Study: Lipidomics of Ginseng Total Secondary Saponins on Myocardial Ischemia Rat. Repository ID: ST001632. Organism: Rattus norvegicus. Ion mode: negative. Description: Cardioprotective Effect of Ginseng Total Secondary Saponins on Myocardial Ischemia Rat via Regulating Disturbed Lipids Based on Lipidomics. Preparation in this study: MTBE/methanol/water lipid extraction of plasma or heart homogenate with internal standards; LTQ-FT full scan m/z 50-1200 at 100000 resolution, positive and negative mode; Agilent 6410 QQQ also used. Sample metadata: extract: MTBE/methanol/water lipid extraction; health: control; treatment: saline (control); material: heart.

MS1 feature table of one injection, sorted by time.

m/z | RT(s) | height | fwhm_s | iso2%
863.009 | 695 | 3.0e3 | 8 | -
864.034 | 695 | 2.9e3 | 11 | -
863.046 | 695 | 2.8e3 | 14 | -
864.080 | 695 | 2.6e3 | 15 | -
864.197 | 695 | 2.2e3 | 15 | -
862.330 | 695 | 1.6e3 | 6 | -
862.538 | 695 | 1.5e3 | 5 | -
862.614 | 695 | 1.3e3 | 7 | -
865.219 | 695 | 1.3e3 | 12 | -
862.455 | 695 | 1.2e3 | 14 | -
863.828 | 696 | 3.9e3 | 13 | -
863.872 | 696 | 3.7e3 | 11 | -
863.809 | 696 | 3.4e3 | 16 | -
864.170 | 696 | 2.6e3 | 11 | -
864.832 | 696 | 2.4e3 | 12 | -
862.764 | 696 | 2.1e3 | 13 | -
866.469 | 696 | 1.8e3 | 10 | -
862.715 | 696 | 1.5e3 | 14 | -
947.435 | 696 | 1.3e3 | 15 | -
862.345 | 696 | 1.2e3 | 6 | -
871.451 | 697 | 8.7e3 | 13 | -
913.501 | 697 | 6.7e3 | 20 | -
442.733 | 697 | 6.1e3 | 18 | -
845.506 | 697 | 5.7e3 | 5 | -
828.516 | 697 | 5.3e3 | 4 | -
927.538 | 697 | 4.4e3 | 9 | -
863.145 | 697 | 3.5e3 | 14 | -
864.742 | 697 | 2.3e3 | 15 | -
865.187 | 697 | 1.8e3 | 12 | -
862.530 | 697 | 1.5e3 | 14 | -
862.518 | 697 | 1.2e3 | 7 | -
593.405 | 698 | 6.7e3 | 4 | -
939.438 | 698 | 2.5e3 | 7 | -
885.431 | 698 | 2.1e3 | 13 | -
814.501 | 699 | 1.0e4 | 5 | -
831.458 | 699 | 4.2e3 | 18 | -
738.507 | 699 | 4.0e3 | 4 | -
888.470 | 699 | 3.7e3 | 22 | -
804.472 | 699 | 3.2e3 | 8 | -
885.496 | 699 | 2.0e3 | 13 | -
971.505 | 699 | 1.3e3 | 4 | -
969.428 | 700 | 6.0e3 | 19 | -
580.339 | 700 | 5.1e3 | 4 | -
768.495 | 700 | 4.0e3 | 8 | -
943.425 | 700 | 3.7e3 | 12 | -
899.504 | 700 | 3.0e3 | 10 | -
928.541 | 700 | 2.5e3 | 11 | -
863.110 | 700 | 1.9e3 | 14 | -
872.544 | 702 | 1.0e4 | 4 | -
887.421 | 702 | 1.4e3 | 4 | -
904.573 | 703 | 2.7e3 | 8 | -
919.498 | 703 | 2.1e3 | 5 | -
424.734 | 703 | 1.8e3 | 6 | -
627.408 | 704 | 7.5e3 | 5 | -
505.357 | 705 | 1.2e4 | 3 | -
600.389 | 705 | 1.0e4 | 5 | -
413.278 | 705 | 5.7e3 | 4 | -
426.788 | 705 | 5.2e3 | 4 | -
989.672 | 705 | 4.6e3 | 7 | -
734.393 | 705 | 4.4e3 | 5 | -
1003.690 | 705 | 4.4e3 | 7 | -
698.417 | 705 | 2.2e3 | 14 | -
914.709 | 706 | 7.3e3 | 7 | -
764.517 | 706 | 3.5e3 | 11 | -
793.503 | 707 | 1.2e4 | 7 | -
747.566 | 707 | 7.4e3 | 6 | -
665.426 | 707 | 5.4e3 | 4 | -
618.476 | 707 | 4.3e3 | 6 | -
719.535 | 707 | 3.9e3 | 5 | -
875.483 | 707 | 3.2e3 | 6 | -
855.500 | 707 | 3.1e3 | 6 | -
905.518 | 707 | 3.0e3 | 9 | -
572.398 | 707 | 2.8e3 | 7 | -
996.471 | 707 | 2.4e3 | 8 | -
862.869 | 707 | 1.5e3 | 12 | -
863.415 | 708 | 8.9e3 | 7 | -
557.382 | 708 | 6.6e3 | 7 | -
479.356 | 708 | 5.5e3 | 9 | -
796.513 | 708 | 4.7e3 | 5 | -
1089.430 | 708 | 4.4e3 | 9 | -
994.475 | 708 | 4.2e3 | 7 | -
528.374 | 708 | 3.5e3 | 5 | -
677.497 | 708 | 3.5e3 | 9 | -
826.535 | 708 | 3.4e3 | 12 | -
941.744 | 708 | 2.3e3 | 7 | -
943.644 | 708 | 2.2e3 | 8 | -
864.999 | 708 | 2.2e3 | 5 | -
862.969 | 708 | 2.0e3 | 6 | -
839.484 | 709 | 1.2e4 | 6 | -
925.495 | 709 | 1.0e4 | 3 | -
1062.459 | 709 | 9.0e3 | 4 | -
822.528 | 709 | 8.8e3 | 5 | -
916.708 | 709 | 7.0e3 | 7 | -
602.257 | 709 | 6.3e3 | 6 | -
553.337 | 709 | 5.6e3 | 7 | -
869.718 | 709 | 5.3e3 | 4 | -
575.393 | 709 | 4.9e3 | 6 | -
529.351 | 709 | 4.9e3 | 7 | -
947.504 | 709 | 4.8e3 | 7 | -
1037.415 | 709 | 4.7e3 | 6 | -
912.730 | 709 | 4.6e3 | 7 | -
574.396 | 709 | 4.3e3 | 6 | -
915.516 | 709 | 4.3e3 | 6 | -
695.465 | 709 | 4.3e3 | 5 | -
524.278 | 709 | 4.2e3 | 6 | -
432.749 | 709 | 4.1e3 | 14 | -
961.502 | 709 | 3.8e3 | 6 | -
545.346 | 709 | 3.8e3 | 4 | -
661.276 | 709 | 3.4e3 | 11 | -
556.386 | 709 | 3.4e3 | 7 | -
500.278 | 709 | 2.2e3 | 4 | -
951.539 | 709 | 2.2e3 | 8 | -
863.693 | 709 | 2.2e3 | 7 | -
826.590 | 709 | 1.4e3 | 12 | -
869.533 | 710 | 1.2e4 | 4 | -
530.353 | 710 | 1.1e4 | 5 | -
949.670 | 710 | 9.9e3 | 10 | -
913.725 | 710 | 8.6e3 | 6 | -
814.540 | 710 | 8.0e3 | 4 | -
549.357 | 710 | 5.5e3 | 5 | -
1060.462 | 710 | 5.0e3 | 6 | -
717.474 | 710 | 4.6e3 | 9 | -
970.429 | 710 | 4.1e3 | 7 | -
529.388 | 710 | 3.8e3 | 7 | -
843.516 | 711 | 4.4e3 | 8 | -
932.481 | 711 | 4.2e3 | 7 | -
813.537 | 711 | 3.8e3 | 5 | -
949.471 | 712 | 8.6e3 | 5 | 51
947.474 | 712 | 7.2e3 | 4 | -
922.452 | 712 | 3.5e3 | 8 | -
924.447 | 712 | 2.8e3 | 7 | -
746.479 | 713 | 1.0e4 | 4 | 71
924.572 | 713 | 5.0e3 | 11 | -
875.598 | 713 | 4.4e3 | 11 | -
805.410 | 713 | 3.3e3 | 5 | -
717.478 | 713 | 3.0e3 | 6 | -
725.509 | 713 | 2.8e3 | 16 | -
888.533 | 713 | 2.1e3 | 6 | -
828.532 | 713 | 1.2e3 | 4 | -
743.487 | 714 | 9.5e3 | 5 | -
740.525 | 715 | 4.0e3 | 5 | -
792.493 | 715 | 2.0e3 | 9 | -
828.478 | 715 | 2.0e3 | 10 | -
891.515 | 716 | 7.6e3 | 11 | -
932.520 | 716 | 3.1e3 | 5 | -
875.394 | 716 | 1.0e3 | 8 | -
1010.536 | 718 | 9.1e3 | 6 | -
891.549 | 718 | 6.7e3 | 7 | -
437.285 | 718 | 6.4e3 | 5 | -
795.498 | 718 | 3.4e3 | 4 | -
901.545 | 718 | 2.8e3 | 4 | -
1078.526 | 718 | 2.3e3 | 4 | -
874.804 | 718 | 1.7e3 | 4 | -
713.455 | 718 | 1.5e3 | 12 | -
770.422 | 718 | 1.4e3 | 5 | -
874.274 | 718 | 1.2e3 | 4 | -
875.334 | 718 | 1.0e3 | 5 | -
438.750 | 719 | 8.7e3 | 5 | -
905.477 | 719 | 8.4e3 | 6 | -
864.533 | 719 | 7.9e3 | 7 | -
761.495 | 719 | 6.8e3 | 12 | -
853.462 | 719 | 3.1e3 | 4 | -
771.468 | 719 | 1.4e3 | 5 | -
836.523 | 720 | 1.1e4 | 5 | -
907.534 | 720 | 7.9e3 | 6 | -
600.390 | 720 | 6.9e3 | 13 | -
432.749 | 720 | 2.2e3 | 5 | -
713.521 | 720 | 8.9e2 | 8 | -
791.490 | 721 | 6.3e3 | 5 | -
733.550 | 721 | 5.7e3 | 4 | -
1018.471 | 721 | 3.4e3 | 9 | -
826.607 | 721 | 8.8e2 | 9 | -
412.272 | 722 | 5.8e3 | 4 | -
787.471 | 722 | 4.7e3 | 7 | -
745.502 | 722 | 4.0e3 | 5 | -
849.502 | 723 | 3.4e3 | 5 | -
667.442 | 724 | 8.0e3 | 6 | -
824.523 | 724 | 3.7e3 | 5 | -
986.535 | 725 | 1.2e4 | 6 | -
790.539 | 725 | 1.2e4 | 6 | -
867.550 | 725 | 1.1e4 | 5 | -
934.521 | 725 | 8.6e3 | 5 | -
868.532 | 725 | 5.7e3 | 8 | -
851.637 | 725 | 5.6e3 | 6 | -
851.480 | 725 | 5.3e3 | 8 | -
850.771 | 725 | 4.3e3 | 4 | -
850.763 | 725 | 4.0e3 | 5 | -
850.780 | 725 | 3.9e3 | 12 | -
851.488 | 725 | 3.9e3 | 10 | -
851.427 | 725 | 3.9e3 | 10 | -
842.523 | 725 | 3.8e3 | 16 | -
851.672 | 725 | 3.7e3 | 11 | -
851.436 | 725 | 3.6e3 | 11 | -
850.832 | 725 | 3.6e3 | 11 | -
850.824 | 725 | 3.3e3 | 5 | -
850.885 | 725 | 3.3e3 | 4 | -
850.859 | 725 | 3.3e3 | 5 | -
850.806 | 725 | 3.2e3 | 5 | -
850.292 | 725 | 3.1e3 | 9 | -
459.274 | 725 | 3.0e3 | 6 | -
